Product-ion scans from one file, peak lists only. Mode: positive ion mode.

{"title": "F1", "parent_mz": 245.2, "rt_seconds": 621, "mz": [119.9, 129.0, 147.0, 147.9, 181.0, 184.0, 185.0, 198.0, 199.1, 200.0, 209.1, 214.0, 217.0, 218.0, 226.0, 227.0, 228.0, 229.1], "intensity": [0.13, 0.07, 0.30, 0.05, 0.28, 0.04, 0.11, 0.08, 0.04, 0.04, 0.06, 0.05, 0.40, 0.07, 0.39, 1.00, 0.24, 0.04]}

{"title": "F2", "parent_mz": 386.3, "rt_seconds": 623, "mz": [203.0, 205.0, 249.1, 257.0, 270.1, 272.2, 286.2, 287.2, 288.2, 324.9, 327.0, 341.1, 342.1, 349.1, 355.3, 367.1, 368.1, 369.2], "intensity": [0.14, 0.09, 0.19, 0.09, 0.26, 0.10, 0.10, 0.37, 0.09, 0.14, 0.10, 0.19, 0.10, 0.09, 0.09, 1.00, 0.84, 0.25]}

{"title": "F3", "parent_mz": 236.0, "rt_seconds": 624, "mz": [69.9, 109.9, 110.9, 137.9, 162.0, 163.0, 165.9, 166.9, 189.9, 191.0, 207.0, 208.1, 217.0, 218.0], "intensity": [0.08, 0.41, 0.03, 0.12, 0.53, 0.06, 1.00, 0.08, 0.19, 0.07, 0.61, 0.08, 0.19, 0.10]}

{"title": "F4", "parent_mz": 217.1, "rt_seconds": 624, "mz": [69.0, 118.9, 122.8, 136.1, 136.9, 137.8, 147.8, 148.9, 150.1, 171.3, 172.1, 173.0, 175.0, 176.0, 189.0, 190.0, 199.0, 200.0], "intensity": [0.05, 0.03, 0.25, 0.04, 0.51, 0.07, 0.13, 1.00, 0.15, 0.03, 0.06, 0.05, 0.08, 0.03, 0.45, 0.51, 0.15, 0.34]}

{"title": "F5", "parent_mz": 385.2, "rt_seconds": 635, "mz": [202.9, 204.0, 230.1, 237.2, 265.2, 269.0, 270.1, 286.2, 287.2, 294.3, 324.1, 340.1, 341.2, 354.2, 366.1, 367.1, 368.1, 375.4], "intensity": [0.71, 1.00, 0.07, 0.07, 0.10, 0.22, 0.06, 0.06, 0.15, 0.07, 0.15, 0.14, 0.06, 0.09, 0.80, 0.55, 0.19, 0.12]}

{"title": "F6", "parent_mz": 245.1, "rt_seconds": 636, "mz": [119.9, 129.0, 147.0, 148.0, 156.0, 181.0, 184.1, 185.1, 186.0, 199.1, 200.1, 202.0, 203.1, 214.1, 217.0, 226.0, 227.0, 228.0], "intensity": [0.23, 0.06, 0.17, 0.08, 0.16, 0.59, 0.05, 0.15, 0.04, 0.05, 0.10, 0.04, 0.05, 0.04, 0.87, 0.29, 1.00, 0.28]}

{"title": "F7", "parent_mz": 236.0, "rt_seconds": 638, "mz": [69.8, 109.9, 111.0, 137.9, 162.0, 162.9, 165.9, 166.9, 190.0, 191.0, 207.0, 208.0, 217.0, 218.0], "intensity": [0.07, 0.43, 0.02, 0.12, 0.49, 0.06, 1.00, 0.09, 0.19, 0.07, 0.58, 0.08, 0.19, 0.11]}

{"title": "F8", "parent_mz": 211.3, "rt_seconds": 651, "mz": [69.9, 84.0, 84.8, 110.0, 125.0, 125.9, 145.9, 152.9, 153.9, 166.0, 169.1, 182.0, 183.0, 184.1, 192.0, 193.1, 194.1, 195.0], "intensity": [0.18, 0.21, 0.18, 0.34, 0.26, 0.51, 0.49, 0.20, 0.21, 0.60, 0.23, 1.00, 0.87, 0.52, 0.98, 0.66, 0.37, 0.30]}

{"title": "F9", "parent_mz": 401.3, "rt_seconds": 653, "mz": [201.1, 210.1, 250.1, 251.1, 269.2, 271.0, 285.1, 286.1, 287.1, 299.2, 303.1, 356.2, 357.3, 365.1, 382.1, 383.0, 384.1, 391.2], "intensity": [0.15, 0.15, 0.15, 0.16, 0.11, 0.15, 0.22, 0.14, 0.16, 0.12, 0.12, 0.22, 0.23, 0.13, 1.00, 1.00, 0.40, 0.15]}

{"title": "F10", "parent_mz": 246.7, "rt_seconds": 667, "mz": [129.0, 156.0, 157.0, 158.9, 174.0, 182.1, 185.9, 187.1, 200.0, 201.1, 202.1, 203.1, 203.9, 217.1, 218.0, 219.2, 228.0, 229.0], "intensity": [0.25, 0.15, 0.10, 0.07, 0.09, 0.14, 0.38, 0.10, 0.19, 0.15, 0.13, 0.16, 0.18, 0.10, 0.56, 0.31, 1.00, 0.85]}

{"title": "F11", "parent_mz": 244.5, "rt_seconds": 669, "mz": [111.9, 129.0, 147.0, 181.1, 184.1, 185.0, 198.0, 199.1, 200.0, 202.0, 209.1, 214.1, 215.0, 216.2, 217.0, 225.0, 226.0, 227.0], "intensity": [0.03, 0.08, 0.26, 0.07, 0.08, 0.15, 0.08, 0.04, 0.03, 0.03, 0.04, 0.05, 0.05, 0.05, 0.16, 0.08, 0.82, 1.00]}

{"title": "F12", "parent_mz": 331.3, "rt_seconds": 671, "mz": [130.8, 136.0, 185.0, 186.0, 186.9, 202.2, 231.0, 240.0, 248.9, 260.3, 274.4, 282.0, 286.1, 287.5, 300.2, 302.2, 312.1, 313.1], "intensity": [0.16, 0.24, 0.57, 1.00, 0.16, 0.17, 0.11, 0.27, 0.13, 0.49, 0.12, 0.13, 0.33, 0.11, 0.29, 0.39, 0.66, 0.83]}

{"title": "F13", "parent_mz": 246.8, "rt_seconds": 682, "mz": [120.9, 129.0, 156.0, 163.0, 174.0, 177.0, 182.2, 186.0, 200.0, 201.0, 202.1, 204.0, 217.1, 218.1, 219.2, 228.0, 229.1, 237.0], "intensity": [0.07, 0.24, 0.15, 0.06, 0.12, 0.10, 0.13, 0.35, 0.12, 0.15, 0.15, 0.17, 0.16, 0.62, 0.27, 1.00, 0.83, 0.06]}

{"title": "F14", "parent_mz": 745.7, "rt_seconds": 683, "mz": [319.3, 320.3, 402.3, 426.2, 544.5, 616.3, 624.2, 625.2, 626.3, 627.4, 629.4, 700.1, 701.1, 709.2, 715.2, 726.2, 727.2, 728.4], "intensity": [0.17, 0.12, 0.14, 0.20, 0.21, 0.13, 0.17, 0.15, 0.40, 0.13, 0.14, 0.40, 0.20, 0.17, 0.14, 0.99, 1.00, 0.26]}

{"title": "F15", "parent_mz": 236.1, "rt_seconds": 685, "mz": [69.8, 109.9, 110.9, 137.9, 148.8, 162.0, 163.1, 165.9, 167.0, 190.0, 191.0, 192.0, 207.0, 208.0, 209.0, 217.0, 218.0, 219.0], "intensity": [0.09, 0.46, 0.03, 0.13, 0.02, 0.58, 0.06, 1.00, 0.09, 0.20, 0.07, 0.02, 0.64, 0.08, 0.03, 0.21, 0.12, 0.03]}

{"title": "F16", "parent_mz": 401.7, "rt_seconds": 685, "mz": [201.1, 210.0, 214.0, 270.2, 272.2, 286.1, 302.2, 304.2, 311.3, 337.2, 340.2, 341.2, 357.3, 365.1, 372.1, 383.1, 384.0, 391.9], "intensity": [0.10, 0.20, 0.09, 0.06, 0.07, 0.16, 0.07, 0.08, 0.09, 0.14, 0.06, 0.12, 0.17, 0.11, 0.07, 1.00, 0.53, 0.21]}

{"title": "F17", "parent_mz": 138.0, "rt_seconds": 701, "mz": [69.9, 82.9, 91.1, 94.9, 96.0, 100.8, 108.9, 109.9, 111.0, 120.0, 121.0, 121.9, 128.2], "intensity": [1.00, 0.09, 0.06, 0.04, 0.10, 0.04, 0.03, 0.19, 0.12, 0.02, 0.25, 0.15, 0.03]}

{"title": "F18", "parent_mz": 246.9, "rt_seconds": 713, "mz": [116.0, 129.0, 132.9, 147.9, 150.1, 178.1, 185.9, 187.0, 200.9, 201.9, 204.1, 217.1, 218.1, 219.1, 220.2, 228.0, 229.0, 230.1], "intensity": [0.06, 0.06, 0.11, 0.12, 0.06, 0.06, 0.07, 0.06, 0.17, 0.14, 0.13, 0.09, 0.13, 0.28, 0.06, 0.21, 1.00, 0.15]}

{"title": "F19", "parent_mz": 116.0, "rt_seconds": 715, "mz": [69.8, 87.0, 87.9, 96.9, 97.8], "intensity": [1.00, 0.16, 0.04, 0.14, 0.04]}

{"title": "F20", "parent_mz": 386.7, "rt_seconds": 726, "mz": [215.2, 249.1, 257.1, 266.1, 267.1, 270.2, 271.2, 272.2, 286.1, 287.1, 288.0, 326.2, 341.1, 342.1, 367.1, 368.1, 369.2, 376.6], "intensity": [0.09, 0.14, 0.13, 0.11, 0.14, 0.42, 0.12, 0.12, 0.12, 0.60, 0.14, 0.14, 0.19, 0.16, 0.83, 1.00, 0.43, 0.18]}

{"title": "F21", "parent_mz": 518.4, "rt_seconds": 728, "mz": [181.0, 201.1, 219.1, 283.1, 301.1, 316.1, 317.1, 319.2, 320.3, 399.1, 400.1, 401.2, 402.2, 484.3, 485.3, 499.3, 500.3, 501.2], "intensity": [0.08, 0.27, 0.20, 0.07, 0.06, 0.33, 0.31, 0.78, 0.11, 0.32, 0.06, 0.49, 0.10, 1.00, 0.19, 0.14, 0.18, 0.14]}

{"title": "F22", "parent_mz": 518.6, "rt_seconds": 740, "mz": [181.0, 199.1, 201.1, 219.1, 301.2, 316.1, 317.1, 319.2, 320.3, 399.1, 400.1, 401.2, 402.2, 484.3, 485.3, 499.2, 500.2, 501.1], "intensity": [0.10, 0.07, 0.30, 0.22, 0.06, 0.32, 0.30, 0.78, 0.14, 0.28, 0.09, 0.52, 0.15, 1.00, 0.20, 0.18, 0.25, 0.10]}

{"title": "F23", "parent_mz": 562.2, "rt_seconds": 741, "mz": [201.1, 243.0, 319.2, 361.2, 399.1, 401.2, 415.1, 417.3, 441.1, 443.2, 503.1, 517.3, 518.3, 519.2, 543.2, 544.2, 545.1, 552.5], "intensity": [0.47, 0.68, 1.00, 0.66, 0.02, 0.26, 0.04, 0.03, 0.03, 0.78, 0.03, 0.05, 0.04, 0.03, 0.15, 0.11, 0.06, 0.04]}

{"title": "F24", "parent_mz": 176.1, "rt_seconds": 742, "mz": [59.8, 111.9, 114.0, 115.9, 116.9, 128.9, 129.9, 147.0, 148.0, 149.0, 157.0, 157.9, 158.9], "intensity": [0.43, 0.03, 0.03, 0.32, 0.03, 0.02, 0.24, 0.03, 0.02, 0.02, 1.00, 0.72, 0.24]}

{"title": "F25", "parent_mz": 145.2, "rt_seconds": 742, "mz": [72.0, 83.8, 84.9, 87.9, 97.0, 97.9, 98.9, 100.9, 101.9, 102.9, 103.9, 113.9, 115.9, 116.9, 118.0, 125.9, 126.9, 127.9], "intensity": [0.04, 0.21, 0.07, 0.08, 0.12, 1.00, 0.10, 0.05, 0.28, 0.17, 0.09, 0.11, 0.17, 0.49, 0.37, 0.31, 0.15, 0.13]}

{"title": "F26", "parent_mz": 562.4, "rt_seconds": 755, "mz": [165.0, 183.1, 201.0, 202.1, 243.1, 244.1, 319.2, 320.3, 361.2, 362.2, 401.2, 402.2, 443.2, 444.1, 463.3, 543.2, 544.2, 545.2], "intensity": [0.03, 0.05, 0.49, 0.03, 0.64, 0.07, 1.00, 0.11, 0.57, 0.05, 0.32, 0.03, 0.79, 0.07, 0.03, 0.16, 0.12, 0.05]}

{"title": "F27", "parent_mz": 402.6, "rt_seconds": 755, "mz": [201.1, 270.1, 286.2, 287.1, 288.2, 302.2, 341.2, 342.1, 344.1, 345.1, 357.3, 358.1, 372.2, 383.1, 384.1, 385.0, 392.3, 393.0], "intensity": [0.35, 0.12, 0.17, 0.09, 0.11, 0.09, 0.08, 0.19, 0.10, 0.08, 0.14, 0.19, 0.14, 0.72, 1.00, 0.33, 0.12, 0.11]}

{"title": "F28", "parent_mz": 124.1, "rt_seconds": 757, "mz": [69.9, 80.9, 81.8, 82.8, 94.9, 95.8, 96.8, 99.9, 100.9, 105.8, 107.0], "intensity": [0.16, 0.07, 0.18, 0.09, 1.00, 0.11, 0.04, 0.03, 0.03, 0.07, 0.03]}

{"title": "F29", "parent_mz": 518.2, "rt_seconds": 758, "mz": [181.0, 199.1, 201.1, 219.1, 283.0, 284.2, 301.2, 316.1, 317.2, 319.2, 320.1, 399.1, 401.2, 402.2, 484.3, 485.4, 499.2, 500.2], "intensity": [0.09, 0.07, 0.25, 0.18, 0.08, 0.04, 0.05, 0.32, 0.31, 0.82, 0.05, 0.34, 0.52, 0.06, 1.00, 0.06, 0.19, 0.14]}

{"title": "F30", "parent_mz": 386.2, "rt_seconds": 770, "mz": [174.9, 203.1, 204.0, 205.1, 215.1, 249.2, 270.1, 287.1, 295.0, 323.1, 325.0, 340.2, 341.1, 342.1, 367.1, 368.1, 369.1, 376.1], "intensity": [0.10, 0.17, 0.08, 0.18, 0.09, 0.10, 0.28, 0.46, 0.13, 0.11, 0.16, 0.10, 0.20, 0.09, 1.00, 0.71, 0.14, 0.14]}

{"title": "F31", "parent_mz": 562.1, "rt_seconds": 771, "mz": [165.0, 183.0, 201.0, 243.0, 319.2, 360.8, 361.3, 401.2, 443.2, 446.3, 501.0, 517.0, 518.3, 519.3, 531.2, 543.2, 544.1, 545.1], "intensity": [0.05, 0.05, 0.56, 0.71, 1.00, 0.08, 0.58, 0.32, 0.89, 0.07, 0.07, 0.04, 0.03, 0.03, 0.04, 0.26, 0.19, 0.10]}

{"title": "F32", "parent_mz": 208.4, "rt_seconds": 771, "mz": [69.9, 83.9, 109.9, 125.0, 137.9, 152.9, 162.0, 162.9, 164.0, 165.0, 166.0, 179.0, 180.0, 181.0, 189.0, 189.9, 191.0, 192.1], "intensity": [0.05, 0.14, 0.05, 0.22, 0.05, 0.07, 0.37, 0.07, 0.07, 0.08, 0.05, 0.21, 0.07, 0.27, 0.25, 1.00, 0.15, 0.05]}

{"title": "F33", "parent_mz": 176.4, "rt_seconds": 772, "mz": [59.8, 114.0, 115.9, 116.8, 130.0, 131.0, 132.0, 132.9, 147.0, 147.9, 149.0, 157.0, 158.0, 158.9, 159.9], "intensity": [0.46, 0.03, 0.34, 0.04, 0.25, 0.05, 0.03, 0.02, 0.03, 0.08, 0.03, 1.00, 0.84, 0.24, 0.06]}

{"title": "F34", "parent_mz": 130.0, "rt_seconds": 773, "mz": [59.9, 69.9, 70.9, 83.9, 87.9, 112.0, 113.0], "intensity": [0.21, 1.00, 0.04, 0.17, 0.13, 0.32, 0.04]}

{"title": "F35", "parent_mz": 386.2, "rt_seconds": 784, "mz": [202.9, 203.9, 204.9, 215.0, 249.0, 270.1, 271.0, 273.2, 287.0, 288.1, 326.1, 341.2, 342.0, 367.2, 368.1, 369.2, 375.7, 376.3], "intensity": [0.44, 0.20, 0.59, 0.13, 0.17, 0.37, 0.13, 0.10, 0.32, 0.11, 0.11, 0.20, 0.15, 0.97, 1.00, 0.31, 0.11, 0.12]}

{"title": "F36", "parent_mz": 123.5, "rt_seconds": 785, "mz": [80.9, 81.8, 82.8, 94.8, 95.8, 99.8, 105.8, 106.9], "intensity": [0.06, 0.35, 0.06, 1.00, 0.11, 0.05, 0.09, 0.02]}

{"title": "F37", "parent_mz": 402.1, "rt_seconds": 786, "mz": [201.0, 210.0, 214.0, 254.1, 286.1, 288.2, 304.2, 337.1, 341.2, 342.1, 357.2, 358.1, 365.2, 371.2, 383.0, 384.0, 385.2, 392.3], "intensity": [0.26, 0.24, 0.10, 0.08, 0.25, 0.12, 0.09, 0.11, 0.10, 0.09, 0.18, 0.08, 0.09, 0.08, 1.00, 0.70, 0.12, 0.10]}

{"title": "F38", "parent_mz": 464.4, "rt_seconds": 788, "mz": [235.2, 334.2, 348.2, 350.3, 352.2, 366.2, 367.2, 368.2, 403.2, 405.1, 406.2, 419.2, 420.3, 421.1, 445.1, 446.3, 447.3, 448.2], "intensity": [0.12, 0.16, 0.76, 0.45, 0.12, 0.63, 0.15, 0.18, 0.23, 0.39, 0.13, 0.29, 0.15, 0.30, 0.90, 0.80, 1.00, 0.17]}

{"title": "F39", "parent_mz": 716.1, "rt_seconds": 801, "mz": [319.1, 397.3, 401.2, 402.2, 515.3, 519.3, 596.2, 597.3, 598.4, 599.4, 670.4, 671.2, 672.1, 673.1, 696.3, 697.3, 698.1, 699.1], "intensity": [1.00, 0.57, 0.50, 0.08, 0.62, 0.15, 0.11, 0.69, 0.15, 0.09, 0.12, 0.08, 0.08, 0.08, 0.38, 0.37, 0.35, 0.14]}

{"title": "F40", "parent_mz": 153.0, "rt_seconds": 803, "mz": [94.7, 98.0, 109.1, 109.9, 122.9, 124.4, 124.9, 125.9, 135.0, 139.0], "intensity": [0.09, 0.02, 0.03, 0.13, 0.03, 0.21, 1.00, 0.07, 0.03, 0.02]}

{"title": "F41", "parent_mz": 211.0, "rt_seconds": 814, "mz": [69.9, 84.0, 84.9, 109.9, 125.0, 125.9, 145.9, 152.9, 154.0, 164.0, 166.0, 169.0, 182.0, 183.1, 184.1, 192.0, 193.0, 194.0], "intensity": [0.12, 0.16, 0.14, 0.33, 0.23, 0.30, 0.52, 0.12, 0.18, 0.26, 0.23, 0.27, 0.87, 0.48, 0.12, 1.00, 0.48, 0.16]}

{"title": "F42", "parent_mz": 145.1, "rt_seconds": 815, "mz": [84.0, 85.0, 87.9, 96.8, 97.8, 98.9, 101.0, 101.8, 102.9, 103.9, 113.9, 114.9, 115.9, 116.9, 118.0, 125.9, 126.9, 127.9], "intensity": [0.19, 0.06, 0.08, 0.18, 0.86, 0.12, 0.04, 0.30, 1.00, 0.18, 0.10, 0.03, 0.18, 0.48, 0.29, 0.28, 0.24, 0.26]}

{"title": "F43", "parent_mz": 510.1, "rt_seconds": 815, "mz": [329.1, 330.1, 347.2, 364.1, 365.1, 366.1, 389.0, 419.2, 449.1, 475.2, 476.1, 491.1, 492.1, 493.1], "intensity": [0.32, 0.03, 0.02, 0.05, 1.00, 0.12, 0.06, 0.03, 0.03, 0.29, 0.04, 0.28, 0.08, 0.04]}

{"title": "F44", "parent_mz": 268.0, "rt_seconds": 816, "mz": [135.9, 152.0, 164.9, 194.0, 202.9, 203.5, 204.0, 207.9, 208.9, 210.9, 221.0, 223.1, 224.0, 239.0, 249.0, 250.0, 251.0, 258.1], "intensity": [0.71, 0.02, 0.09, 0.03, 1.00, 0.03, 0.11, 0.02, 0.05, 0.03, 0.06, 0.04, 0.06, 0.03, 0.44, 0.30, 0.03, 0.03]}

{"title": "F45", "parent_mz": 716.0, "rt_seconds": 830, "mz": [319.2, 320.3, 397.3, 401.1, 515.4, 519.4, 594.2, 596.2, 597.3, 598.2, 599.3, 651.6, 671.2, 696.2, 697.3, 698.3, 699.1, 700.1], "intensity": [1.00, 0.09, 0.79, 0.56, 0.72, 0.13, 0.09, 0.08, 0.94, 0.13, 0.10, 0.09, 0.11, 0.48, 0.78, 0.26, 0.11, 0.09]}

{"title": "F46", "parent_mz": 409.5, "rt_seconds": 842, "mz": [160.9, 240.1, 246.1, 250.1, 266.1, 294.1, 349.1, 362.3, 363.2, 365.1, 376.2, 377.1, 378.2, 390.2, 391.2, 392.3, 393.2, 395.3], "intensity": [0.07, 0.05, 0.06, 0.09, 0.06, 0.08, 0.06, 0.05, 0.06, 0.08, 1.00, 0.33, 0.15, 0.40, 0.48, 0.33, 0.14, 0.12]}

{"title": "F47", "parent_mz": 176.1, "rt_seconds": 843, "mz": [59.8, 111.8, 113.9, 115.9, 128.9, 130.0, 130.9, 146.9, 147.9, 157.0, 157.9, 158.9, 159.9], "intensity": [0.42, 0.02, 0.02, 0.33, 0.03, 0.26, 0.02, 0.03, 0.03, 1.00, 0.75, 0.33, 0.04]}

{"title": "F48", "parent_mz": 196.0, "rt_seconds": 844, "mz": [69.8, 97.8, 124.9, 152.9, 167.0, 168.0, 169.0, 177.0], "intensity": [0.03, 0.07, 0.14, 0.04, 1.00, 0.11, 0.03, 0.02]}

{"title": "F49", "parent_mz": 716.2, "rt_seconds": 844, "mz": [319.2, 397.2, 401.2, 402.3, 514.3, 515.4, 519.4, 596.5, 597.4, 598.3, 599.2, 671.3, 672.2, 679.2, 696.4, 697.3, 698.3, 699.3], "intensity": [1.00, 0.80, 0.57, 0.08, 0.08, 0.68, 0.15, 0.10, 0.95, 0.11, 0.08, 0.10, 0.09, 0.10, 0.14, 0.52, 0.33, 0.11]}

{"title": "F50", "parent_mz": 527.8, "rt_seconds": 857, "mz": [347.1, 365.1, 398.2, 399.2, 407.1, 411.2, 412.2, 413.2, 429.2, 437.0, 467.2, 482.2, 483.2, 491.2, 508.2, 509.1, 510.1, 511.1], "intensity": [0.30, 0.59, 0.09, 0.07, 0.11, 0.22, 0.12, 0.08, 0.09, 0.15, 0.26, 0.14, 0.12, 0.09, 0.46, 1.00, 0.51, 0.09]}

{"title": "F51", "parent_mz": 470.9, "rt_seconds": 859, "mz": [270.1, 308.1, 324.2, 339.2, 342.1, 350.2, 355.1, 356.1, 357.1, 373.3, 410.2, 411.0, 426.1, 427.1, 434.3, 452.1, 453.1, 454.2], "intensity": [0.09, 0.14, 0.07, 0.08, 0.08, 0.27, 0.19, 0.07, 0.07, 0.09, 0.07, 0.07, 0.13, 0.17, 0.24, 1.00, 0.47, 0.07]}

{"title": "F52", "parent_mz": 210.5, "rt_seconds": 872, "mz": [69.8, 83.9, 86.0, 124.9, 125.9, 127.0, 146.0, 155.0, 165.0, 166.0, 167.0, 169.0, 181.0, 182.0, 183.0, 192.1, 193.0, 194.0], "intensity": [0.17, 0.06, 0.08, 0.08, 0.07, 0.05, 0.10, 0.08, 0.05, 0.10, 0.05, 0.13, 0.05, 0.18, 1.00, 0.12, 0.25, 0.19]}

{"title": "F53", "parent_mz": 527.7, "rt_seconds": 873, "mz": [347.2, 365.1, 381.1, 395.1, 398.2, 407.2, 411.3, 412.2, 413.2, 437.1, 467.2, 482.3, 483.3, 491.3, 508.2, 509.1, 510.1, 517.9], "intensity": [0.28, 0.73, 0.11, 0.12, 0.16, 0.11, 0.24, 0.12, 0.12, 0.14, 0.33, 0.15, 0.16, 0.10, 0.66, 1.00, 0.55, 0.15]}

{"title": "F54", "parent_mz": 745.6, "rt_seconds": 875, "mz": [319.4, 401.2, 426.3, 544.4, 601.2, 613.1, 615.2, 616.3, 625.3, 626.4, 629.2, 700.4, 701.4, 708.3, 709.3, 726.3, 727.2, 728.2], "intensity": [0.20, 0.12, 0.18, 0.13, 0.15, 0.12, 0.11, 0.12, 0.26, 0.31, 0.22, 0.24, 0.14, 0.12, 0.22, 1.00, 0.78, 0.27]}

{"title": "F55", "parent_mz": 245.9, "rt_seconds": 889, "mz": [119.9, 129.0, 148.0, 156.0, 181.0, 182.0, 185.0, 186.0, 199.0, 200.1, 201.1, 202.1, 203.0, 217.0, 218.0, 227.0, 228.0, 229.1], "intensity": [0.25, 0.10, 0.08, 0.16, 0.57, 0.08, 0.14, 0.13, 0.08, 0.13, 0.08, 0.08, 0.07, 1.00, 0.21, 0.49, 0.62, 0.22]}

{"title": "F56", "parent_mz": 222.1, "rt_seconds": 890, "mz": [139.1, 159.9, 162.9, 175.0, 176.0, 177.0, 178.1, 179.0, 181.1, 185.1, 193.0, 194.1, 195.0, 203.0, 203.9, 205.1, 206.1, 212.8], "intensity": [0.08, 0.08, 0.17, 0.41, 0.54, 0.50, 0.34, 0.15, 0.16, 0.09, 0.41, 0.27, 0.13, 0.72, 1.00, 0.31, 0.08, 0.21]}

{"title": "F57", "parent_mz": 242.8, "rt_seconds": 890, "mz": [111.9, 129.1, 153.0, 167.8, 183.0, 196.0, 197.0, 198.0, 201.1, 212.0, 215.0, 224.0, 225.0, 226.0], "intensity": [0.04, 0.05, 0.05, 0.04, 0.03, 0.02, 0.03, 0.02, 0.07, 0.03, 0.04, 0.16, 1.00, 0.24]}

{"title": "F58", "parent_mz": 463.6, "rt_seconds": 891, "mz": [283.2, 316.1, 347.2, 348.2, 349.2, 365.2, 366.2, 367.2, 373.2, 403.1, 404.1, 418.2, 419.2, 420.2, 444.2, 445.2, 446.1, 447.3], "intensity": [0.25, 0.11, 0.11, 0.33, 0.20, 0.42, 0.23, 0.10, 0.10, 0.18, 0.11, 0.17, 0.15, 0.26, 0.19, 0.88, 1.00, 0.30]}

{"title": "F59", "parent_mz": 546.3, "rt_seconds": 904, "mz": [303.2, 345.2, 383.1, 385.3, 399.1, 425.3, 427.3, 430.2, 448.4, 484.8, 487.0, 501.2, 502.3, 509.2, 515.2, 527.2, 528.2, 529.2], "intensity": [0.09, 0.10, 0.09, 0.12, 0.18, 0.13, 0.20, 0.14, 0.10, 0.11, 0.13, 0.20, 0.14, 0.11, 0.10, 1.00, 0.54, 0.29]}

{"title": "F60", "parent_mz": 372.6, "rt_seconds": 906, "mz": [118.0, 191.9, 224.9, 253.1, 254.1, 255.0, 257.1, 258.1, 281.9, 282.8, 311.1, 327.2, 328.0, 343.0, 353.1, 354.1, 355.1, 356.1], "intensity": [0.11, 1.00, 0.07, 0.10, 0.35, 0.24, 0.09, 0.05, 0.28, 0.04, 0.05, 0.04, 0.05, 0.04, 0.19, 0.37, 0.34, 0.09]}

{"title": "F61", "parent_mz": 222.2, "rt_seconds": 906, "mz": [134.0, 139.0, 160.0, 161.0, 162.9, 165.1, 175.0, 175.9, 176.9, 178.0, 179.0, 192.0, 193.0, 194.1, 203.0, 204.0, 205.1, 206.2], "intensity": [0.10, 0.07, 0.10, 0.08, 0.07, 0.09, 0.41, 0.36, 0.51, 0.32, 0.08, 0.10, 0.47, 0.19, 0.70, 1.00, 0.20, 0.11]}

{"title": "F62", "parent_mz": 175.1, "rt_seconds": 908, "mz": [94.0, 108.9, 130.0, 148.0, 157.0, 158.0], "intensity": [0.04, 0.04, 0.72, 0.57, 0.08, 1.00]}

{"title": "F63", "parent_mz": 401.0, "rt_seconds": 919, "mz": [163.1, 209.1, 210.1, 214.0, 251.1, 253.1, 271.1, 283.1, 285.1, 287.1, 303.2, 340.1, 356.2, 357.1, 382.1, 383.1, 384.1, 390.9], "intensity": [0.11, 0.08, 0.11, 0.08, 0.08, 0.08, 0.10, 0.07, 0.16, 0.10, 0.09, 0.14, 0.14, 0.08, 1.00, 0.66, 0.15, 0.17]}

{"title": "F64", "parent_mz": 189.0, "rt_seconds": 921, "mz": [124.0, 130.0, 142.0, 143.0, 143.9, 146.0, 147.0, 169.9, 171.0], "intensity": [0.07, 0.03, 0.02, 0.02, 0.10, 1.00, 0.10, 0.06, 0.14]}

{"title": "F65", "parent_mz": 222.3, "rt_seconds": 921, "mz": [133.9, 136.0, 151.0, 161.0, 162.1, 165.0, 175.1, 176.1, 177.0, 178.1, 179.1, 193.1, 194.1, 195.0, 203.0, 204.0, 205.0, 206.0], "intensity": [0.12, 0.10, 0.10, 0.10, 0.14, 0.15, 0.48, 0.54, 0.60, 0.44, 0.20, 0.74, 0.32, 0.23, 0.88, 1.00, 0.36, 0.27]}

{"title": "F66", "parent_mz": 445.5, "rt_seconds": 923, "mz": [244.1, 313.3, 324.1, 325.1, 329.1, 330.1, 348.1, 355.2, 385.1, 399.0, 400.1, 401.2, 409.2, 426.2, 427.2, 428.1, 435.4, 436.2], "intensity": [0.14, 0.12, 0.13, 0.10, 0.14, 0.24, 0.35, 0.10, 0.13, 0.14, 0.16, 0.22, 0.10, 1.00, 0.89, 0.30, 0.15, 0.10]}

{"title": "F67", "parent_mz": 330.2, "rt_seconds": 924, "mz": [174.9, 203.3, 214.1, 284.4, 286.2, 294.4, 301.2, 302.2, 311.1, 312.0, 313.3], "intensity": [0.13, 0.15, 0.28, 0.05, 0.06, 0.06, 0.67, 1.00, 0.12, 0.69, 0.14]}

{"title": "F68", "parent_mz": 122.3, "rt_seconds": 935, "mz": [79.9, 80.8, 81.9, 92.9, 93.9, 94.8, 103.9, 105.0, 105.8], "intensity": [0.04, 0.24, 0.04, 0.13, 0.18, 1.00, 0.06, 0.03, 0.06]}

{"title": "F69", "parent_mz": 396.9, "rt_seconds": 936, "mz": [230.0, 239.2, 254.1, 265.1, 268.2, 283.1, 336.0, 337.1, 351.2, 352.2, 361.1, 364.3, 368.3, 378.1, 379.2, 380.2, 381.2, 386.9], "intensity": [0.06, 0.09, 0.07, 0.07, 0.07, 0.08, 0.06, 0.10, 0.10, 0.15, 0.09, 0.14, 0.12, 0.72, 1.00, 0.20, 0.49, 0.14]}

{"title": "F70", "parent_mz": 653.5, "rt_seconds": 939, "mz": [329.1, 473.1, 474.2, 508.3, 509.2, 510.3, 523.2, 524.1, 537.2, 540.2, 589.3, 592.2, 608.2, 609.2, 610.1, 634.2, 635.2, 636.3], "intensity": [0.05, 1.00, 0.06, 0.02, 0.49, 0.03, 0.02, 0.04, 0.05, 0.02, 0.06, 0.02, 0.04, 0.02, 0.02, 0.19, 0.18, 0.07]}

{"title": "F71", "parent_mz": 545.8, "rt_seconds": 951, "mz": [382.2, 398.2, 415.1, 424.2, 427.2, 429.2, 447.2, 485.3, 500.3, 501.3, 508.2, 509.3, 515.2, 526.2, 527.1, 528.2, 529.0, 535.6], "intensity": [0.20, 0.13, 0.13, 0.23, 0.15, 0.26, 0.12, 0.13, 0.41, 0.21, 0.18, 0.14, 0.13, 0.97, 1.00, 0.45, 0.21, 0.14]}

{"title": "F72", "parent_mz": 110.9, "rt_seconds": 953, "mz": [67.9, 68.9, 78.8, 81.8, 82.8, 83.9, 92.8, 93.9], "intensity": [0.03, 0.06, 0.05, 0.12, 0.88, 0.04, 1.00, 0.09]}

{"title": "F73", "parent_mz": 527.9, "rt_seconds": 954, "mz": [347.0, 365.1, 396.0, 399.1, 408.2, 411.3, 412.2, 413.2, 414.2, 437.2, 467.2, 483.1, 484.2, 491.4, 508.3, 509.1, 510.1, 511.1], "intensity": [0.35, 0.58, 0.10, 0.15, 0.09, 0.10, 0.15, 0.11, 0.12, 0.15, 0.26, 0.21, 0.13, 0.11, 0.19, 1.00, 0.55, 0.15]}

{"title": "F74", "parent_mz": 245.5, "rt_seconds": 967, "mz": [119.9, 129.0, 147.1, 148.0, 156.0, 181.0, 185.0, 186.0, 199.0, 200.0, 202.0, 203.1, 217.0, 218.0, 226.1, 227.0, 228.0, 229.1], "intensity": [0.31, 0.12, 0.09, 0.09, 0.12, 0.67, 0.15, 0.11, 0.08, 0.16, 0.07, 0.07, 1.00, 0.16, 0.11, 0.94, 0.54, 0.11]}

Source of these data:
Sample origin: Streptomyces coelicolor
Instrument: LTQ FT
Preparation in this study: nanoDESI-MS directly from colonies on agar; polar and non-polar extraction solvents; LTQ FT instrument.
Method: nanoDESI-MS polar
Material: colony on agar
Time: day 5
Treatment: HYM signaling metabolite
Study: Streptomyces coelicolor vs. bacterial signaling molecules
MassIVE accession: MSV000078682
